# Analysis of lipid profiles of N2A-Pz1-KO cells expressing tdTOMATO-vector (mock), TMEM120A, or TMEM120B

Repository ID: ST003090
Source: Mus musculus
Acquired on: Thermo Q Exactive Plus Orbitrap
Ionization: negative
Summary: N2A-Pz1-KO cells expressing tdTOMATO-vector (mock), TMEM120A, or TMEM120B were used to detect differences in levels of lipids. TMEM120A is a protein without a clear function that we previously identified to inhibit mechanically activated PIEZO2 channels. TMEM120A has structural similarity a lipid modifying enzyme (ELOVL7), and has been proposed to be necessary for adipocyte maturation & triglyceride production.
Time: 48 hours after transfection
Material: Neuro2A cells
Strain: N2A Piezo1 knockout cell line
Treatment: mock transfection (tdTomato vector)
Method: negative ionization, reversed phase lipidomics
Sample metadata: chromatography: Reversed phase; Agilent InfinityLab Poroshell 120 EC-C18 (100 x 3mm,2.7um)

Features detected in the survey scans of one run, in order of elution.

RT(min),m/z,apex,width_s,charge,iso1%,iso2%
12.80,1025.5589,2.3e5,8,1,49,-
12.80,864.5021,1.6e5,11,-,-,-
12.80,705.5086,7.9e4,13,-,-,-
12.80,255.1601,5.9e4,6,-,-,-
12.80,606.4581,5.5e4,10,-,-,-
12.80,766.5627,5.5e4,8,-,-,-
12.80,812.5443,4.8e4,5,-,-,-
12.81,822.5877,1.1e5,10,1,50,-
12.81,859.6076,7.8e4,13,-,-,-
12.81,794.5569,7.1e4,12,-,-,-
12.81,987.7867,5.8e4,9,-,-,-
12.82,564.3442,1.9e5,11,-,-,-
12.82,439.4155,8.5e4,15,-,-,-
12.82,842.5204,5.7e4,10,1,65,-
12.82,481.0213,5.0e4,9,-,-,-
12.83,361.3110,1.7e5,14,1,39,-
12.83,895.5730,1.5e5,7,-,-,-
12.83,569.4533,8.1e4,12,-,-,-
12.83,775.5129,5.7e4,7,-,-,-
12.83,748.5712,3.9e5,10,-,-,-
12.83,787.5514,2.8e5,12,-,-,-
12.83,889.5639,2.1e5,5,-,-,-
12.83,991.5565,9.1e4,15,1,66,-
12.83,591.4781,7.2e4,11,-,-,-
12.83,298.1562,6.7e4,19,-,-,-
12.84,772.5218,8.7e4,12,-,-,-
12.84,795.5406,7.7e4,14,-,-,-
12.84,943.5133,7.4e4,6,-,-,-
12.84,283.4160,6.9e4,12,-,-,-
12.84,271.2279,5.4e4,9,-,-,-
12.84,1051.5653,5.3e4,6,-,-,-
12.84,253.1445,4.8e4,12,-,-,-
12.84,232.0483,4.7e4,11,-,-,-
12.85,734.9319,3.2e5,8,1,43,-
12.85,834.3050,2.5e5,10,-,-,-
12.85,837.2812,8.5e4,7,-,-,-
12.86,566.4789,1.4e5,11,1,41,-
12.86,929.5590,8.0e4,11,1,57,-
12.86,722.4857,7.3e4,9,-,-,-
12.86,445.3685,6.3e4,11,-,-,-
12.86,650.4035,5.1e4,21,-,-,-
12.86,1131.5617,4.7e4,9,-,-,-
12.86,983.5309,4.7e4,7,-,-,-
12.87,1049.5578,2.5e5,9,1,47,-
12.87,749.5743,1.1e5,11,-,-,-
12.87,631.4708,9.5e4,16,-,-,-
12.87,352.3300,8.6e4,16,-,-,-
12.87,290.9687,7.3e4,9,-,-,-
12.87,661.4639,5.8e4,11,-,-,-
12.88,735.4336,2.3e5,8,1,15,-
12.88,473.3835,1.8e5,17,-,-,-
12.88,820.5727,6.7e4,12,-,-,-
12.88,955.5566,6.4e4,6,-,-,-
12.88,1030.5755,5.0e4,10,-,-,-
12.89,749.5379,2.1e5,9,-,-,-
12.89,565.4626,6.4e4,9,-,-,-
12.89,788.9766,5.2e4,7,-,-,-
12.89,491.8689,4.8e4,5,-,-,-
12.89,403.2640,4.7e4,11,-,-,-
12.90,227.0925,5.2e4,15,-,-,-
12.90,351.3266,3.3e5,16,-,-,-
12.90,411.3479,1.7e5,15,-,-,-
12.90,461.3423,1.3e5,9,-,-,-
12.90,721.4827,1.0e5,10,-,-,-
12.90,288.9943,8.8e4,14,-,-,-
12.91,812.5450,3.1e5,7,-,-,-
12.91,731.5238,1.8e5,11,1,45,-
12.91,660.4606,1.2e5,12,-,-,-
12.91,369.3372,7.6e4,10,-,-,-
12.91,791.5563,7.3e4,15,-,-,-
12.91,791.5214,6.1e4,10,-,-,-
12.92,372.3164,4.0e5,10,-,-,-
12.92,371.3165,2.0e5,9,-,-,-
12.92,723.5387,9.9e4,11,-,-,-
12.92,213.1496,7.6e4,24,-,-,-
12.92,415.3265,7.3e4,5,-,-,-
12.92,311.4687,6.6e4,9,-,-,-
12.92,970.5311,6.5e4,12,-,-,-
12.92,313.0783,6.4e4,12,-,-,-
12.92,472.4452,5.8e4,9,-,-,-
12.92,376.3120,5.3e4,6,-,-,-
12.92,771.6320,4.9e4,6,-,-,-
12.92,319.2459,4.7e4,17,-,-,-
12.93,832.5132,2.7e5,11,-,-,-
12.93,850.5581,2.1e5,12,-,-,-
12.93,845.5584,1.4e5,9,-,-,-
12.93,756.6384,1.3e5,10,-,-,-
12.93,825.5677,1.1e5,13,-,-,-
12.93,389.3079,7.3e4,10,-,-,-
12.93,944.5174,6.5e4,9,-,-,-
12.93,891.5198,5.5e4,8,-,-,-
12.93,462.3456,5.5e4,8,-,-,-
12.94,566.4426,3.7e5,10,1,44,-
12.94,874.5566,3.1e5,13,-,-,-
12.94,407.2834,3.0e5,9,-,-,-
12.94,340.2030,1.0e5,13,-,-,-
12.94,267.1437,8.3e4,22,-,-,-
12.94,903.5603,5.7e4,9,-,-,-
12.94,279.1635,5.5e4,10,-,-,-
12.94,628.4603,5.2e4,6,-,-,-
12.94,229.1445,4.9e4,12,-,-,-
12.95,790.5532,3.6e5,13,-,-,-
12.95,848.5487,2.7e5,12,-,-,-
12.95,595.5669,2.2e5,9,1,44,-
12.95,375.3086,1.9e5,10,-,-,-
12.95,623.5986,1.8e5,8,1,37,-
12.95,920.6332,1.6e5,11,1,68,-
12.95,475.3015,1.5e5,8,-,-,-
12.95,824.5667,1.1e5,6,-,-,-
12.95,459.3669,9.4e4,10,-,-,-
12.95,293.1792,7.1e4,16,-,-,-
12.96,797.5357,2.8e5,10,-,-,-
12.96,471.4417,1.6e5,11,-,-,-
12.96,257.2397,1.3e5,7,-,-,-
12.96,1135.7120,1.2e5,7,1,77,35
12.96,347.2720,1.2e5,8,-,-,-
12.96,938.5168,1.1e5,7,1,60,-
12.96,697.4824,1.0e5,12,-,-,-
12.96,357.3008,8.7e4,9,-,-,-
12.96,457.4260,5.5e4,12,-,-,-
12.96,722.5350,2.4e5,10,-,-,-
12.96,870.5511,1.8e5,10,-,-,-
12.96,421.2990,1.5e5,9,1,23,-
12.96,825.5495,1.3e5,9,-,-,-
12.96,858.5570,9.0e4,11,-,-,-
12.96,471.3669,8.9e4,11,-,-,-
12.96,472.3862,8.9e4,11,-,-,-
12.96,823.5643,7.4e4,9,-,-,-
12.96,349.3110,7.4e4,9,-,-,-
12.96,935.5681,6.3e4,13,-,-,-
12.96,1029.5713,6.2e4,13,-,-,-
12.96,914.5162,6.1e4,4,-,-,-
12.96,757.5416,5.7e4,11,-,-,-
12.96,449.3302,4.7e4,7,-,-,-
12.97,374.3164,3.9e5,9,-,-,-
12.97,499.4001,2.6e5,11,1,33,-
12.97,993.5723,1.3e5,7,1,62,-
12.97,734.4776,1.0e5,8,1,48,-
12.97,551.5403,9.1e4,6,-,-,-
12.97,883.5715,8.7e4,13,1,60,-
12.97,799.5350,8.0e4,5,-,-,-
12.97,890.5167,7.8e4,13,-,-,-
12.97,415.3599,7.3e4,13,-,-,-
12.97,369.3646,7.1e4,16,-,-,-
12.97,737.4817,7.0e4,10,-,-,-
12.97,693.4554,6.7e4,14,-,-,-
12.98,433.3324,9.9e4,12,-,-,-
12.98,747.9417,9.4e4,10,2,109,-
12.98,764.5044,7.2e4,10,-,-,-
12.98,770.5363,6.7e4,18,-,-,-
12.98,1119.7171,6.4e4,8,-,-,-
12.98,823.5339,6.0e4,4,-,-,-
12.98,1107.6921,5.6e4,5,-,-,-
12.98,850.5835,4.8e4,15,-,-,-
12.99,707.5242,3.1e5,12,1,38,-
12.99,648.4690,2.7e5,12,-,-,-
12.99,366.3456,2.2e5,12,-,-,-
12.99,900.5717,1.2e5,14,-,-,-
12.99,948.5835,1.1e5,15,-,-,-
12.99,627.5682,9.5e4,10,-,-,-
12.99,373.3195,9.2e4,9,-,-,-
12.99,796.5131,7.7e4,9,-,-,-
12.99,649.6140,6.3e4,4,-,-,-
12.99,848.6045,6.0e4,6,-,-,-
12.99,389.2696,5.6e4,22,-,-,-
12.99,757.6423,5.5e4,12,-,-,-
13.00,686.4778,3.3e5,12,-,-,-
13.00,822.5602,2.8e5,12,-,-,-
13.00,710.4774,2.0e5,8,1,45,-
13.00,692.4520,1.7e5,9,-,-,-
13.00,474.3870,6.8e4,15,-,-,-
13.00,666.4712,6.7e4,8,-,-,-
13.00,729.4698,5.4e4,8,-,-,-
13.00,265.0482,4.9e4,6,-,-,-
13.00,568.4492,4.7e4,8,-,-,-
13.01,857.5562,1.3e5,12,-,-,-
13.01,959.5294,1.1e5,8,2,75,-
13.01,761.4514,8.2e4,4,-,-,-
13.01,233.0454,6.9e4,4,-,-,-
13.01,1051.5733,6.1e4,11,-,-,-
13.01,688.4831,5.2e4,6,-,-,-
13.02,579.5355,2.1e5,10,-,-,-
13.02,409.3111,2.0e5,9,1,38,-
13.02,621.4018,1.8e5,22,-,-,-
13.02,860.5458,8.9e4,3,-,-,-
13.02,846.5618,8.6e4,10,-,-,-
13.02,449.3612,7.2e4,8,-,-,-
13.02,534.3411,5.6e4,5,-,-,-
13.03,775.5362,2.5e5,11,-,-,-
13.03,736.4780,1.2e5,11,-,-,-
13.03,849.5790,1.0e5,3,-,-,-
13.03,940.5335,8.1e4,6,1,85,-
13.03,408.2867,6.2e4,10,-,-,-
13.03,920.5646,6.2e4,9,-,-,-
13.03,949.5875,5.9e4,14,-,-,-
13.03,747.5381,3.2e5,13,-,-,-
13.03,835.3078,9.0e4,7,-,-,-
13.03,937.5830,7.2e4,15,-,-,-
13.03,427.3599,6.3e4,13,-,-,-
13.03,852.5649,5.6e4,5,-,-,-
13.03,497.1671,5.2e4,9,-,-,-
13.03,878.5786,4.8e4,13,-,-,-
13.04,399.3287,2.9e5,10,-,-,-
13.04,443.3356,2.7e5,9,-,-,-
13.04,442.3392,1.4e5,9,-,-,-
13.04,1013.8663,1.2e5,5,1,72,-
13.04,580.5390,9.4e4,10,-,-,-
13.04,755.4873,7.8e4,7,-,-,-
13.04,668.6559,7.6e4,10,-,-,-
13.05,848.5775,2.9e5,13,-,-,-
13.05,687.4814,1.3e5,11,-,-,-
13.05,787.5508,1.2e5,6,-,-,-
13.05,398.3322,8.1e4,7,-,-,-
13.05,905.6025,7.9e4,5,-,-,-
13.05,487.3599,7.2e4,5,-,-,-
13.05,261.0416,7.1e4,10,-,-,-
13.05,649.4722,6.4e4,3,-,-,-
13.05,868.6314,5.1e4,5,-,-,-
13.06,708.4469,2.4e5,9,-,-,-
13.06,899.5675,2.1e5,15,-,-,-
13.06,419.3141,1.9e5,11,1,39,-
13.06,925.5896,1.6e5,9,1,68,-
13.06,665.4226,1.2e5,10,1,34,-
13.06,479.3226,9.5e4,18,-,-,-
13.06,985.8356,9.0e4,6,-,-,-
13.06,760.9493,7.2e4,11,1,71,-
13.06,433.2990,6.6e4,11,-,-,-
13.06,528.4266,6.6e4,5,-,-,-
13.06,313.1643,6.4e4,7,-,-,-
13.06,201.1132,5.3e4,44,-,-,-
13.06,373.2878,5.2e4,4,-,-,-
13.06,717.4892,4.7e4,8,-,-,-
13.07,737.5378,3.7e5,8,1,47,33
13.07,806.5568,1.9e5,16,1,52,-
13.07,429.3756,1.2e5,14,-,-,-
13.07,400.3321,9.6e4,7,-,-,-
13.07,622.4052,7.3e4,15,-,-,-
13.07,812.6634,6.8e4,8,-,-,-
13.07,859.5577,4.8e4,8,-,-,-
13.08,873.5801,2.8e5,7,-,-,-
13.08,895.5727,2.1e5,11,1,56,-
13.08,824.5464,2.0e5,15,-,-,-
13.08,688.5378,1.4e5,7,-,-,-
13.08,849.5808,9.6e4,8,-,-,-
13.08,401.3243,6.6e4,10,-,-,-
13.09,664.4191,2.8e5,16,-,-,-
13.09,687.5469,1.3e5,7,-,-,-
13.09,709.4502,8.6e4,9,-,-,-
13.09,318.9046,5.7e4,5,-,-,-
13.09,748.5525,2.3e5,12,-,-,-
13.09,687.5345,1.9e5,10,-,-,-
13.09,829.5704,7.1e4,10,-,-,-
13.09,444.3389,6.4e4,8,-,-,-
13.09,957.5723,5.4e4,9,-,-,-
13.09,651.3577,5.1e4,11,-,-,-
13.09,345.2880,4.7e4,6,-,-,-
13.10,988.7982,8.4e4,8,-,-,-
13.10,840.5704,7.9e4,11,-,-,-
13.11,800.5466,2.1e5,19,-,-,-
13.11,409.3686,8.2e4,15,-,-,-
13.11,271.2278,5.5e4,7,-,-,-
13.11,232.0490,5.5e4,11,-,-,-
13.12,928.5527,1.5e5,7,1,50,-
13.12,768.5248,1.4e5,8,-,-,-
13.12,742.4969,1.4e5,5,-,-,-
13.12,760.4959,1.3e5,8,-,-,-
13.12,749.5559,1.1e5,11,-,-,-
13.12,953.5778,7.9e4,11,-,-,-
13.12,255.1602,6.8e4,20,-,-,-
13.12,277.1445,5.6e4,35,-,-,-
13.12,401.3442,5.4e4,6,-,-,-
13.12,327.1805,5.4e4,5,-,-,-
13.12,233.0816,4.7e4,7,-,-,-
13.13,549.5246,2.3e5,9,1,44,-
13.13,741.5048,1.7e5,8,-,-,-
13.13,989.8017,7.2e4,6,-,-,-
13.13,1016.8290,5.2e4,6,-,-,-
13.14,453.3948,9.7e4,4,-,-,-
13.14,690.5083,8.8e4,6,-,-,-
13.14,832.5726,7.0e4,19,-,-,-
13.14,781.5024,6.6e4,12,-,-,-
13.14,349.3110,5.8e4,4,-,-,-
13.14,747.5003,5.1e4,12,-,-,-
13.14,498.9696,4.7e4,5,-,-,-
13.15,1192.7762,1.3e5,8,-,-,-
13.15,743.5029,7.0e4,9,-,-,-
13.15,938.5870,5.8e4,12,-,-,-
13.15,1027.5740,4.8e4,7,-,-,-
13.15,740.5012,3.2e5,9,-,-,-
13.15,878.6597,1.2e5,9,1,54,-
13.15,827.5818,1.2e5,13,-,-,-
13.15,851.5677,8.5e4,14,-,-,-
13.15,908.5651,8.1e4,7,-,-,-
13.15,774.5668,7.6e4,2,-,-,-
13.15,799.6648,5.6e4,4,-,-,-
13.15,253.1445,5.5e4,29,-,-,-
13.15,975.6241,4.7e4,6,-,-,-
13.15,315.2538,4.7e4,10,-,-,-
13.16,897.5889,2.8e5,10,-,-,-
13.16,768.5589,9.7e4,9,-,-,-
13.16,969.6125,8.8e4,6,1,75,-
13.16,734.5359,8.5e4,6,-,-,-
13.16,690.4365,6.5e4,13,-,-,-
13.16,752.5384,5.7e4,6,-,-,-
13.16,934.2985,5.4e4,15,-,-,-
13.16,522.3221,5.3e4,6,-,-,-
13.16,659.5132,5.2e4,7,-,-,-
13.17,724.5016,2.9e5,13,-,-,-
13.17,795.6489,1.2e5,9,-,-,-
13.17,906.6071,1.1e5,5,1,61,-
13.17,695.5074,1.0e5,12,-,-,-
13.17,782.6403,5.8e4,7,-,-,-
13.17,832.5323,5.3e4,8,-,-,-
13.18,461.3332,9.3e4,11,-,-,-
13.18,691.4980,7.8e4,6,-,-,-
13.18,799.6295,6.9e4,6,-,-,-
13.18,736.5502,6.4e4,8,-,-,-
13.18,225.1496,6.2e4,46,-,-,-
13.18,318.9045,5.7e4,5,-,-,-
13.18,734.4622,5.6e4,4,-,-,-
13.18,858.6727,5.3e4,8,-,-,-
13.18,267.1436,5.3e4,7,-,-,-
13.19,383.3529,3.6e5,22,1,31,-
13.19,1191.7731,1.7e5,8,-,-,-
13.19,857.5563,1.2e5,11,-,-,-
13.19,733.5398,9.8e4,13,-,-,-
13.19,1133.7056,5.2e4,13,-,-,-
13.19,761.4513,4.9e4,5,-,-,-
13.20,473.2824,7.5e4,37,-,-,-
13.20,233.0452,6.9e4,9,-,-,-
13.20,318.2536,5.0e4,19,-,-,-
13.21,772.5522,2.5e5,16,-,-,-
13.21,694.5042,2.5e5,10,-,-,-
13.21,572.4725,1.1e5,6,-,-,-
13.21,634.4899,1.1e5,14,-,-,-
13.21,426.3669,1.1e5,8,-,-,-
13.22,722.5350,1.3e5,11,-,-,-
13.22,544.4496,1.3e5,8,-,-,-
13.22,794.5928,7.7e4,12,-,-,-
13.22,267.1601,6.5e4,11,-,-,-
13.22,898.5922,1.6e5,8,-,-,-
13.22,816.5683,1.4e5,13,-,-,-
13.22,892.5321,1.0e5,10,-,-,-
13.22,725.5043,6.9e4,8,-,-,-
13.22,655.4211,6.0e4,14,-,-,-
13.22,606.3772,5.3e4,10,-,-,-
13.22,467.3029,5.1e4,12,-,-,-
13.23,716.5210,1.2e5,5,-,-,-
13.23,720.5193,8.3e4,16,-,-,-
13.23,858.5555,7.4e4,12,-,-,-
13.23,815.5828,5.1e4,5,-,-,-
13.23,623.4175,4.8e4,15,-,-,-
13.23,810.5088,4.8e4,8,-,-,-
13.24,662.4761,2.1e5,8,-,-,-
13.24,902.5870,1.6e5,12,-,-,-
13.24,860.5459,1.2e5,12,-,-,-
13.24,759.5570,9.3e4,10,-,-,-
13.24,470.4213,5.2e4,6,-,-,-
13.24,791.2660,4.7e4,8,-,-,-
13.24,1101.7147,4.7e4,6,2,181,-
13.25,425.3635,2.6e5,13,-,-,-
13.25,633.4864,2.4e5,12,-,-,-
13.25,571.4691,2.3e5,21,-,-,-
13.25,575.4103,1.4e5,13,-,-,-
13.25,954.5702,1.4e5,15,-,-,-
13.25,412.2855,1.3e5,11,1,29,-
13.25,211.1339,7.7e4,45,-,-,-
13.25,292.0250,6.6e4,33,-,-,-
13.25,204.9403,5.7e4,31,-,-,-
13.26,794.5407,2.1e5,16,1,31,-
13.26,1114.7228,1.5e5,5,2,118,-
13.26,257.2396,1.0e5,4,-,-,-
13.26,1116.2281,9.7e4,6,-,-,-
13.26,1015.8168,7.8e4,11,-,-,-
13.26,848.5224,7.5e4,12,-,-,-
13.26,492.8886,7.0e4,24,-,-,-
13.26,763.5345,5.7e4,4,-,-,-
13.26,540.4629,4.8e4,3,-,-,-
13.27,748.9495,4.0e5,10,2,85,-
13.27,901.5834,3.0e5,13,-,-,-
13.27,774.5380,1.6e5,7,-,-,-
13.27,769.5189,8.4e4,7,-,-,-
13.27,717.5262,7.6e4,11,-,-,-
13.27,760.5542,6.7e4,11,-,-,-
13.27,318.9045,4.9e4,5,-,-,-
13.28,227.2017,2.1e5,62,-,-,-
13.28,467.4468,9.1e4,13,-,-,-
13.28,687.4983,5.0e4,11,-,-,-
13.28,716.4960,6.6e4,6,-,-,-
13.28,387.3285,4.8e4,10,-,-,-
13.29,763.6006,2.0e5,11,-,-,-
13.29,516.3924,1.2e5,21,-,-,-
13.29,663.4796,1.0e5,11,-,-,-
13.29,723.5386,5.9e4,14,-,-,-
13.29,986.7830,5.4e4,12,-,-,-
13.30,767.5217,3.3e5,19,1,16,-
13.30,768.5139,1.3e5,18,-,-,-
13.30,773.5553,1.1e5,13,-,-,-
13.30,716.5108,1.1e5,5,-,-,-
13.30,1115.7269,1.1e5,9,-,-,-
